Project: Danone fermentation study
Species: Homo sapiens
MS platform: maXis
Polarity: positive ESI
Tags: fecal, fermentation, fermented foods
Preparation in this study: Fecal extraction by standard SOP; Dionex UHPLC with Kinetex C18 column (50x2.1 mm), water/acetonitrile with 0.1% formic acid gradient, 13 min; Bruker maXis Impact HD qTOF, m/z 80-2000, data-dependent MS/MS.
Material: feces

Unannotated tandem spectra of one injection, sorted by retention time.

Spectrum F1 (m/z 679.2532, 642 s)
243.1008   2; 280.2612   1; 283.2672   4; 293.1981   2; 335.2324   1; 337.1051   42; 338.1105   13; 365.0767   2; 365.1365   100; 365.2424   1; 366.1397   20; 367.1510   2; 384.1448   1; 395.0312   1; 495.2633   1; 543.9242   1; 573.3802   2; 576.9947   1; 604.4185   1; 631.3992   5; 632.4231   2; 663.4570   3; 675.5287   1; 675.9565   3; 676.1084   1; 676.6002   1; 677.4145   29; 677.6036   1.

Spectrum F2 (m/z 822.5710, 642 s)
87.0446   24; 99.0785   6; 117.0934   7; 305.1956   6; 417.2465   6; 487.3302   6; 505.3355   6; 506.3492   5; 706.1620   8; 730.1918   7; 744.8480   6; 791.5437   6; 795.5394   8; 802.8846   28; 803.2217   44; 803.5604   21; 803.8983   11; 804.0916   6; 818.5820   13; 818.9175   14; 819.5846   19; 819.9088   32; 820.0750   7; 820.2393   43; 820.5512   37; 820.6002   21; 820.9064   20; 822.5651   100.

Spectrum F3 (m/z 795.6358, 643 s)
117.0900   16; 175.1330   7; 215.1569   6; 247.8266   7; 371.2437   8; 380.2476   6; 389.2643   7; 438.2888   6; 438.7765   6; 447.2938   9; 448.2997   9; 467.8096   8; 496.3293   7; 525.3547   19; 554.3779   10; 583.3851   10; 583.8875   7; 612.4249   8; 640.4506   6; 671.4678   6; 706.8456   6; 737.5098   13; 747.4912   8; 791.5413   7; 792.5364   7; 793.4955   62; 793.5853   8; 795.6329   100.

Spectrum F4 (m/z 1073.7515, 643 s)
87.0431   39; 99.0792   17; 117.0931   12; 171.0999   11; 203.1285   18; 255.1545   22; 365.1247   13; 563.3643   11; 706.0798   11; 729.7206   11; 747.4785   11; 860.9617   12; 881.5854   11; 911.6287   20; 950.6615   11; 953.0427   11; 989.1672   11; 1030.7577   12; 1035.0764   13; 1052.7296   15; 1053.2203   13; 1054.2155   15; 1065.0477   16; 1067.3219   12; 1070.7695   33; 1071.2908   16; 1071.7683   26; 1073.7610   100.

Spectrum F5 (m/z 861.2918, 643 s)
117.0924   23; 157.1030   42; 159.1331   27; 175.1329   37; 186.1252   34; 305.8644   18; 389.2538   20; 438.2881   28; 467.3140   25; 467.8181   30; 496.3313   21; 496.8329   26; 497.3346   19; 525.3576   39; 563.3642   21; 612.4144   34; 737.5082   19; 802.8896   18; 803.2260   35; 803.5702   38; 842.5832   18; 853.6046   32; 857.6165   27; 857.9576   27; 858.6132   38; 858.6670   20; 859.2866   70; 859.6108   100.

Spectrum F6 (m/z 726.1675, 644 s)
81.0301   7; 87.0451   13; 99.0799   4; 117.0898   6; 267.1727   6; 273.1904   4; 286.8568   3; 409.2710   4; 429.2812   4; 467.3088   4; 525.3496   4; 563.3725   4; 621.4266   3; 679.4623   4; 685.4384   21; 686.4422   4; 706.1547   14; 706.4897   15; 706.8273   9; 723.1691   21; 723.5039   25; 723.8403   26; 724.1815   20; 724.5134   12; 726.1697   100.

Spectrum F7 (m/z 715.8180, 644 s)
99.0797   15; 117.0900   50; 157.1061   14; 175.1339   14; 186.1203   15; 200.1260   11; 233.1762   11; 235.1641   10; 247.8248   14; 258.1637   13; 273.1879   13; 283.2691   21; 337.1081   17; 409.2626   11; 409.7798   10; 438.7899   10; 467.3012   13; 495.3203   14; 525.8582   13; 553.3592   13; 554.3733   13; 627.4890   11; 707.4473   11; 713.4880   18; 713.5273   14; 713.8264   18; 714.1943   13; 715.8175   100.

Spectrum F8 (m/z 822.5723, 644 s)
99.0793   8; 101.0944   6; 187.0307   6; 215.1595   6; 235.1659   6; 264.2679   6; 267.1738   7; 468.3148   6; 496.3276   7; 621.4173   8; 656.4028   6; 684.4490   8; 725.1464   6; 802.8932   27; 803.2294   48; 803.5549   25; 803.9037   7; 806.8855   6; 818.9254   8; 819.5880   10; 819.8954   26; 820.0739   6; 820.2385   33; 820.5746   52; 820.9194   30; 822.5685   100.

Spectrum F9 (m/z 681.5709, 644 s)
293.1792   1; 337.0127   1; 337.1045   57; 338.1076   9; 339.1084   2; 365.1360   100; 366.1390   23; 367.1411   3; 439.2971   1; 495.2668   1; 496.2814   1; 551.3366   2; 608.2627   1; 632.3982   1; 648.4438   1; 663.4575   3; 678.4070   5; 679.4139   1; 679.4537   3; 681.5647   23.

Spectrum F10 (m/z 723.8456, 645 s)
81.0288   20; 87.0439   55; 99.0789   21; 115.0763   20; 117.0901   58; 175.1297   20; 203.1275   20; 229.1459   27; 233.1742   20; 267.1796   30; 283.2657   24; 380.7495   20; 438.2872   20; 447.2941   22; 467.3150   21; 487.3232   21; 505.3472   24; 554.3650   21; 563.3735   29; 679.4610   36; 685.4355   100; 706.4821   25; 721.5045   34; 723.8381   91.

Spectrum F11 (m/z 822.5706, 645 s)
87.0467   8; 115.0745   4; 117.0917   5; 157.1203   4; 187.0400   4; 258.1517   4; 264.2703   5; 429.2920   5; 533.3353   5; 700.4903   4; 767.2150   4; 795.5768   4; 797.9386   4; 802.8928   18; 803.2191   20; 803.5602   19; 818.5657   5; 818.9109   7; 819.6006   5; 819.9072   13; 820.0757   5; 820.2416   23; 820.5026   6; 820.5676   24; 820.6514   4; 820.9070   31; 821.0521   7; 822.5697   100.

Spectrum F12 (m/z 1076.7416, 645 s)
87.0432   4; 99.0797   3; 156.0975   2; 186.1260   2; 679.4592   3; 737.5084   2; 738.5013   2; 764.1735   2; 795.5452   3; 853.5863   2; 911.6374   2; 951.6631   2; 989.1690   2; 989.6778   2; 1048.2413   7; 1048.7371   2; 1053.2096   3; 1053.7269   3; 1054.2114   2; 1068.9105   2; 1071.9877   2; 1072.6097   2; 1073.2382   10; 1073.7534   15; 1074.2506   16; 1074.7252   6; 1074.7799   10; 1076.7473   100.

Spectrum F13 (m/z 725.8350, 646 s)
87.0433   4; 99.0788   2; 117.0919   3; 157.1210   2; 175.1315   2; 186.1248   2; 247.8312   2; 267.1796   3; 313.2011   2; 371.2395   2; 487.3285   2; 505.3371   2; 563.3734   2; 583.3911   2; 621.4194   2; 679.4585   2; 685.4335   4; 686.4429   2; 706.1509   3; 706.4902   3; 718.1662   2; 718.5068   2; 718.8445   2; 723.1682   5; 723.4988   8; 723.8411   10; 724.1829   12; 725.8336   100.

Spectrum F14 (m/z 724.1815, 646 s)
81.0308   44; 87.0428   78; 99.0802   43; 115.0755   21; 175.1328   23; 186.1239   24; 233.1744   20; 267.1776   21; 305.8706   37; 331.2167   23; 409.2752   27; 438.2827   31; 447.2957   43; 467.3148   21; 505.3341   32; 525.3531   20; 554.3701   21; 563.3718   25; 679.4617   42; 685.4450   78; 686.4423   37; 721.5016   25; 724.1763   100.

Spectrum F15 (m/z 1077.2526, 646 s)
87.0420   6; 99.0821   3; 203.1329   3; 313.1954   2; 337.1044   2; 389.2552   3; 418.2253   3; 679.4743   3; 680.4701   2; 737.5148   3; 796.5296   3; 803.5690   2; 881.6035   2; 969.6562   4; 1009.7104   3; 1048.2214   2; 1048.7455   2; 1052.7123   3; 1053.2201   5; 1053.7191   3; 1073.2246   5; 1073.7507   12; 1074.2653   16; 1074.6953   3; 1074.7777   9; 1075.2655   6; 1075.7324   53; 1077.2557   100.

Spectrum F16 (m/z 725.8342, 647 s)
87.0443   4; 99.0800   3; 117.0924   3; 157.1216   2; 175.1324   2; 186.1221   2; 244.1667   2; 302.2110   2; 325.2208   2; 383.2632   2; 409.2679   2; 438.2856   2; 447.2939   3; 467.3088   3; 505.3368   4; 525.3483   2; 563.3784   2; 621.4194   2; 679.4590   3; 685.4365   5; 686.4412   2; 706.4875   2; 718.5015   2; 723.1678   4; 723.5056   5; 723.8447   9; 724.1815   11; 725.8339   100.

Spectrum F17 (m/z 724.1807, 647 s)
87.0436   36; 117.0907   57; 267.1792   35; 283.2643   28; 325.2220   27; 389.2491   29; 409.2658   43; 438.2865   34; 447.2964   33; 467.3105   32; 496.3195   38; 505.3354   46; 525.3481   29; 554.3690   27; 563.3768   43; 621.4088   33; 679.4669   38; 685.4362   64; 686.4364   37; 720.6381   29; 720.9330   28; 724.1804   100.

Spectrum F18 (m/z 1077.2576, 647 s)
87.0426   4; 273.1636   2; 389.2517   2; 442.9388   1; 505.3277   1; 679.4572   2; 709.4559   1; 737.5019   3; 765.4811   2; 853.5872   3; 911.6334   4; 913.6342   1; 971.7174   2; 1023.7027   2; 1027.7366   2; 1049.2775   2; 1052.7216   2; 1053.2147   3; 1072.7830   1; 1073.2544   7; 1073.7563   5; 1074.2620   11; 1074.6855   2; 1074.7699   16; 1075.2715   8; 1075.6453   2; 1075.7218   41; 1077.2493   100.

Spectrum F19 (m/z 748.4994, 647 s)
81.0302   11; 95.0944   11; 190.9373   11; 309.2816   21; 337.0992   17; 343.8990   11; 353.2488   10; 365.1387   15; 583.4589   11; 676.6069   12; 683.5026   12; 706.4355   10; 724.8162   27; 725.1130   14; 725.1566   32; 725.4953   90; 725.8274   100; 726.1655   81; 726.4988   27; 726.6403   11; 744.4913   15; 744.8329   23; 745.1865   24; 745.5032   21; 745.5898   20; 746.2188   10; 746.5588   11; 746.6352   19.

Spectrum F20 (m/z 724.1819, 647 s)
87.0437   20; 99.0798   32; 101.0971   25; 117.0909   37; 157.1232   16; 175.1331   18; 186.1256   17; 215.1454   17; 233.1777   19; 267.1739   16; 273.1821   22; 325.2202   30; 363.9143   17; 383.2617   15; 438.2835   16; 467.3141   20; 496.3296   26; 525.3511   24; 563.3762   22; 679.4609   28; 685.4327   27; 722.5305   16; 724.1802   100.

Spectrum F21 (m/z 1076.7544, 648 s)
87.0439   5; 99.0804   2; 157.0980   2; 261.1684   2; 274.2074   1; 389.2611   2; 563.3796   4; 680.4736   2; 725.8428   2; 737.5108   3; 795.5413   4; 853.5793   2; 854.5920   2; 911.6339   2; 969.6740   3; 1027.7070   2; 1028.7253   4; 1052.7136   3; 1073.2316   4; 1073.2732   5; 1073.6837   2; 1073.7551   10; 1074.2739   12; 1074.5251   2; 1074.7872   9; 1075.0620   3; 1075.2255   5; 1076.7476   100.

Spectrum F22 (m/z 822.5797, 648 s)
87.0468   25; 115.0744   21; 157.1207   22; 487.3231   22; 496.3192   22; 525.8510   22; 554.3626   39; 583.3967   24; 612.9154   21; 683.4916   40; 718.6002   21; 725.8429   30; 779.5084   21; 803.2238   60; 803.5568   25; 803.8906   27; 806.5532   27; 819.2640   24; 819.4828   21; 819.5721   48; 819.8052   24; 819.8857   34; 819.9310   57; 820.2372   95; 820.5226   40; 820.5934   100; 820.9229   60; 821.0540   43.

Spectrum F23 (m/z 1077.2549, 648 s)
87.0446   3; 99.0813   2; 117.0886   2; 186.1239   1; 302.2029   1; 389.2495   2; 447.2993   1; 505.3363   1; 679.4585   2; 715.5005   1; 735.5024   1; 737.5082   2; 795.5485   4; 853.5875   3; 854.5731   1; 911.6271   1; 969.6702   2; 1053.2273   1; 1066.2606   1; 1073.2456   2; 1073.7576   4; 1074.2610   10; 1074.6573   1; 1074.7758   16; 1075.0021   1; 1075.2653   9; 1075.7279   23; 1077.2510   100.

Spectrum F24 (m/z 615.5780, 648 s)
87.0444   2; 115.0779   2; 219.1225   2; 261.1720   2; 282.2770   2; 307.3097   10; 309.3223   5; 320.2508   2; 343.0324   2; 365.1404   5; 379.1744   2; 438.7856   2; 516.3267   4; 573.3568   2; 611.8522   3; 611.9039   6; 612.2749   2; 612.3434   2; 612.3892   6; 612.5097   3; 612.9397   4; 613.3427   5; 613.3997   2; 613.4352   2; 613.4935   3; 613.5725   3; 613.9171   3; 615.5841   100.

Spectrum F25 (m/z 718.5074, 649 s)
81.0330   42; 99.0798   34; 117.0922   41; 175.1315   42; 186.1231   30; 233.1736   62; 247.8292   34; 248.1635   36; 305.8692   38; 363.9127   31; 380.2444   55; 389.2555   37; 409.2669   50; 438.2859   100; 438.7930   50; 447.2906   58; 467.3114   55; 467.8147   38; 505.3396   57; 525.3508   36; 554.3673   38; 563.3766   35; 583.4000   33; 621.4197   47; 679.4639   86; 715.4864   32; 715.8156   34; 716.5136   34.

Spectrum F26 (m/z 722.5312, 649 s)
99.0794   74; 101.0963   48; 117.0917   60; 186.1260   63; 233.1760   77; 244.1655   70; 273.1869   73; 302.2055   53; 305.8713   100; 325.2184   79; 380.2477   69; 389.2538   92; 409.2697   97; 438.2900   47; 447.2936   77; 467.3094   95; 467.8179   69; 496.3285   76; 505.3331   68; 563.3840   81; 621.4153   62; 679.4685   69; 685.4373   67; 718.4935   69.

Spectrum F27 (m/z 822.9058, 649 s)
81.0309   6; 87.0451   7; 99.0773   6; 117.0914   9; 175.1338   7; 186.1213   10; 292.8869   6; 409.2610   6; 438.2856   9; 505.3406   7; 679.4648   8; 728.8177   6; 737.4981   9; 793.5289   6; 798.0465   6; 802.8904   19; 803.2220   13; 803.5381   6; 806.9194   6; 819.4774   6; 819.5979   9; 819.9014   12; 820.2354   12; 820.5736   27; 820.9140   28; 821.0775   8; 821.2537   15; 822.9066   100.

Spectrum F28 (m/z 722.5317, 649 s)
81.0310   46; 87.0439   40; 99.0799   35; 117.0912   60; 175.1349   40; 215.1478   39; 233.1747   38; 247.8307   38; 305.8644   51; 344.9008   32; 380.2461   36; 389.2455   41; 409.2674   63; 438.2856   100; 447.2968   42; 467.3105   44; 496.3255   73; 496.8311   35; 505.3375   73; 525.3519   44; 525.8513   39; 563.3735   62; 583.3862   39; 621.4168   48; 679.4554   74.

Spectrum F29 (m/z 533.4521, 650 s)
90.9731   10; 132.9715   7; 226.9544   19; 243.1508   8; 282.2797   47; 319.1887   8; 328.9599   6; 333.1824   6; 333.2797   8; 334.2823   9; 337.1056   11; 353.3680   11; 462.3392   10; 463.1600   7; 465.0040   8; 492.9964   7; 507.3465   12; 527.4021   6; 530.3392   18; 530.3794   6; 530.5286   8; 530.8163   5; 530.8489   25; 530.9356   12; 531.3301   18; 531.3815   48; 531.4794   14; 533.4551   100.

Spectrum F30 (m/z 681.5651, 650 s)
99.0797   1; 115.0695   1; 252.2013   2; 284.2659   1; 327.0773   1; 337.0535   3; 337.1036   46; 338.1071   7; 339.1093   2; 364.8325   1; 365.0380   1; 365.1356   100; 366.1396   24; 367.1414   3; 367.2355   1; 368.1577   1; 426.3865   1; 447.2786   1; 554.3739   2; 639.0314   1; 663.4695   2; 677.5717   1; 678.4094   5; 679.0287   1; 679.4226   3; 681.5621   33.
